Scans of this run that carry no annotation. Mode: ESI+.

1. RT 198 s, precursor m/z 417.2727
strong (>30%): 415.2076
medium (5-30%): 128.0625 163.0511 175.0773 182.1066 189.0197 202.1329 239.1485 276.2065 294.2782 297.9049 298.1179 325.0538 338.9640 364.9847 376.2335 382.0153 396.7062 400.2461 402.2953 415.1578 415.2873

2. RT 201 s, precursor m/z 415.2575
strong (>30%): 138.0636 149.0960 171.1121 200.0923 219.1045 233.0661 233.1542 245.1069 257.0967 269.0365 318.8972 322.1289 333.2357 335.1793 336.1887 338.2463 350.1502 374.9454 389.2104 396.7103 413.0446 413.2766

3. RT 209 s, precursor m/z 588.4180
strong (>30%): 398.2194 398.7201 399.2264 399.7262
medium (5-30%): 173.0922 183.1084 189.0445 192.0992 209.0986 253.0753 255.0852 271.0827 298.1446 307.6710 329.1381 331.1237 380.7136 389.7175 397.2141 400.2334 400.7373 401.2218

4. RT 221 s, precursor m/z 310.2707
strong (>30%): 100.9982 140.9149 152.9457 170.9726 185.0623 188.0852 191.0969 200.0911 204.0930 210.1134 211.1069 214.9179 217.0678 224.9765 231.2134 231.9221 260.9727 262.0896 283.6925 286.1078 289.0779 304.0962

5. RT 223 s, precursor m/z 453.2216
strong (>30%): 174.9986 175.1065 251.1326 261.1111 288.2666 325.1655 326.9120 336.2365 336.4044 356.8636 359.6890 372.1985 372.9022 374.2370 384.9897 394.2292 395.1505 399.2081 407.1727 411.9657 420.1824 451.2523

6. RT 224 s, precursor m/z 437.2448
strong (>30%): 137.9002 143.0970 237.1049 243.0956 257.1291 300.8050 301.1330 324.3408 326.2181 335.2157 335.7297 350.0271 354.8478 358.1660 365.9443 375.0617 375.8754 389.3643 396.7349 401.2303 416.9619 435.2874

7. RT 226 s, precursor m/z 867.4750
strong (>30%): 453.1662
medium (5-30%): 227.1431 295.2901 437.1969 454.1692 455.1711 456.1678 460.4563 634.9293 781.6924 786.0052
weak (<5%): 116.0049 183.0697 317.1478 368.9733 385.8102 419.2447 516.9066 546.6951 554.8221 687.8115 812.2561

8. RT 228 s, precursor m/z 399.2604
strong (>30%): 184.0778 202.0932 202.9542 209.1650 215.1021 219.0947 247.0611 249.1795 303.1493 310.1751 323.9637 330.8961 348.3571 353.9588 355.8448 386.1261 396.2780
medium (5-30%): 210.1015 219.9624 305.0301 334.3590 386.9674

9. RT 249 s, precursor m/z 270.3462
strong (>30%): 158.1884
medium (5-30%): 98.9741 122.1172 126.8983 127.9745 128.9807 134.0589 143.0608 143.1370 144.0600 162.1120 177.0816 180.1484 194.1127 201.1012 203.0250 204.1779 227.1035 229.1506 230.1067 231.7792 268.2629

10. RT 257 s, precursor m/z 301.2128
strong (>30%): 91.0529 108.0888 150.9461 155.1068 162.9706 171.0843 185.1270 187.0818 191.1131 215.0372 220.9405 220.9671 221.0411 223.0221 228.9640 233.0506 236.9926 240.9813 243.1301 253.1134 259.1749 263.0696

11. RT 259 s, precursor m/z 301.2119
strong (>30%): 115.1211 117.0617 131.0892 152.1565 159.1146 162.9713 170.1381 173.1297 174.1261 177.0871 203.1386 205.1262 209.0817 220.9318 222.0663 227.1368 234.9140 237.0418 259.1302 261.0754 271.0510 301.2126

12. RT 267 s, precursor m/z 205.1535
strong (>30%): 124.0561 158.9551 161.1280 162.9718 178.1173 180.9837 184.0122 184.9702
medium (5-30%): 108.0889 113.9657 123.0539 138.9654 139.0827 145.9295 163.0569 165.9663 167.0784 174.1359 175.9607 176.0954 185.0754 203.1529

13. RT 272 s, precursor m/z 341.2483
strong (>30%): 134.1051 232.1736 242.9399 272.9154 279.9602 323.1968 336.3894 339.1733
medium (5-30%): 131.0801 136.9713 176.9865 227.0168 229.0696 263.1989 264.1305 264.8968 270.9790 283.1997 284.9776 285.7980 320.8941 339.1028

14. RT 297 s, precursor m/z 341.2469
strong (>30%): 277.1788 339.1901
medium (5-30%): 133.0974 137.0633 153.0558 159.1205 162.9722 179.9588 181.0524 194.1238 250.1898 259.1716 262.9204 278.1884 291.1520 299.1666 308.9634 312.8305 317.9875 323.1931 324.2165 339.2355

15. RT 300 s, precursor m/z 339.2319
strong (>30%): 260.9342 277.1780 323.1908 337.2485
medium (5-30%): 95.0908 100.0305 135.1190 165.0166 169.0161 176.1325 179.1751 225.9269 235.9709 251.9185 252.9746 259.2709 263.0992 268.8735 268.9616 270.9105 290.9320 298.9367

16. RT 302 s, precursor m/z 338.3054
strong (>30%): 258.2786 277.1777 323.1956 336.2429
medium (5-30%): 77.9857 105.0053 140.0702 163.1146 172.1324 194.1227 203.1584 206.9918 247.1019 253.0407 257.9818 258.0739 259.0052 263.1277 303.2669 304.2451 318.0907 324.1853

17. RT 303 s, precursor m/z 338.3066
strong (>30%): 111.0386 140.9950 155.0968 155.1142 164.9434 165.1224 166.1164 175.1483 178.0974 195.1262 197.9758 198.1851 205.1346 206.1234 221.1505 257.9717 263.1276 264.0679 297.2043 316.0719 323.1956 336.2440

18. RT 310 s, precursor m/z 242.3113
strong (>30%): 162.9731 164.9654 180.9823 217.1176
medium (5-30%): 135.0565 160.0259 163.9725 166.9601 183.2231 187.1012 193.8802 200.1009 206.1339 209.1048 212.9152 213.1127 227.0500 227.1040 230.9623 234.1095 234.9477 240.1161

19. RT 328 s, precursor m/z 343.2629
strong (>30%): 325.2144 341.2053
medium (5-30%): 131.0825 135.0519 137.9843 143.0850 162.1580 174.1177 186.0248 215.9142 231.1682 240.2335 255.1795 267.1513 268.0551 277.1797 279.0290 282.9456 295.0371 298.2524 326.2148 340.1932

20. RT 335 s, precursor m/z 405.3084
strong (>30%): 387.2485 388.2522
medium (5-30%): 384.9812 389.2632 403.2446
weak (<5%): 223.1262 293.6980 300.7421 327.1814 347.0694 352.2872 353.9402 355.2594 360.0206 387.3124 387.8685 405.3067

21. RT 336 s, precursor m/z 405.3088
strong (>30%): 387.2504
medium (5-30%): 280.1471 339.8702 357.9096 365.2628 368.8433 388.2532 389.2544
weak (<5%): 135.0797 319.1855 366.1458 403.2394

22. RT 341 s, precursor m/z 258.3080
strong (>30%): 250.1182 256.3009
medium (5-30%): 101.9205 158.0834 161.0575 164.9400 170.0113 170.0476 178.9170 179.0362 183.1398 197.0386 197.9700 199.0917 200.9328 202.1333 215.0875 219.0979 233.0574 237.1251 240.2686 256.2594

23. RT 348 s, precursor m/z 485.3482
strong (>30%): 121.0902 287.1756 328.1829 331.9868 365.1493 381.1948 384.2356 387.2527 387.7391 388.2544 401.1656 405.2545 406.2618 407.2562 418.8871 431.7567 433.8145 443.1946 449.2370 482.2836 482.8063 483.2975

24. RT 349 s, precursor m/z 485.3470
strong (>30%): 118.8862 243.1450 267.9375 286.0538 340.1451 351.9326 366.2141 387.2485 390.2516 390.7000 400.1467 401.1806 404.9785 411.2404 429.5227 431.9515 433.5289 442.1877 445.7220 460.8872 480.1884 482.2932

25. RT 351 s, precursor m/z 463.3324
strong (>30%): 133.0815 135.0495 177.1129 188.1042 232.1312 235.1215 273.1325 279.1935 306.1402 322.1789 353.9779 361.0071 364.9658 369.1831 383.1632 387.4298 389.7131 407.8994 459.2905 460.2738 460.7741 461.5240

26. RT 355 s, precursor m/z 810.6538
strong (>30%): 107.9667 174.1015 247.2081 274.2219 424.8203 437.1867 469.2558 603.8682 614.2269 627.5172 657.0677 673.0347 679.7170 694.7744 726.1025 745.8527 765.9175 776.1356 778.1608 800.6618

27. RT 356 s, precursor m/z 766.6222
strong (>30%): 243.9457 247.2178 263.9223 358.8582 423.2343 446.4065 581.2347 604.7635 620.8840 650.2188 654.9624 684.2283 695.7295 697.7941 749.4955

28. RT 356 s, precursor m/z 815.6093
strong (>30%): 145.1060 248.2014 365.2092 541.7589 570.7939 650.2045 653.3547 656.7064 672.1891 686.8035 693.9048 694.0639 694.2561 710.8199 716.5463 721.1353 730.8790 735.8591 737.4269 757.0708 812.5435 812.7655

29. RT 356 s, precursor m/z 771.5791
strong (>30%): 137.0575 279.2048 293.1765 301.1911 360.2097 377.1143 479.7697 499.1603 580.7175 602.0266 644.4067 671.2968 685.3604 697.1643 709.0170 709.1601 716.2426 722.0548 758.5336 762.5733 768.8867 769.0337

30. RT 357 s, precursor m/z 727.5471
strong (>30%): 141.1488 158.9551 248.2159 331.1825 346.7990 356.1079 368.8084 405.2828 412.8221 423.1039 430.9261 442.3040 507.2679 563.4618 581.2068 591.2830 610.9323 629.4888 658.4315 706.5179 724.0671 725.5727

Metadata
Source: Cyanobacteria
Acquired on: maXis
Study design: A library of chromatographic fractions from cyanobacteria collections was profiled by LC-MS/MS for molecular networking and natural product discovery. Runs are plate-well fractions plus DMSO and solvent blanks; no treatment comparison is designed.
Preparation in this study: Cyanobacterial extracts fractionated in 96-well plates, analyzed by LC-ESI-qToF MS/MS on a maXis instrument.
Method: LC-ESI-qToF MS/MS, maXis
Dataset: Cyanobacteria
MassIVE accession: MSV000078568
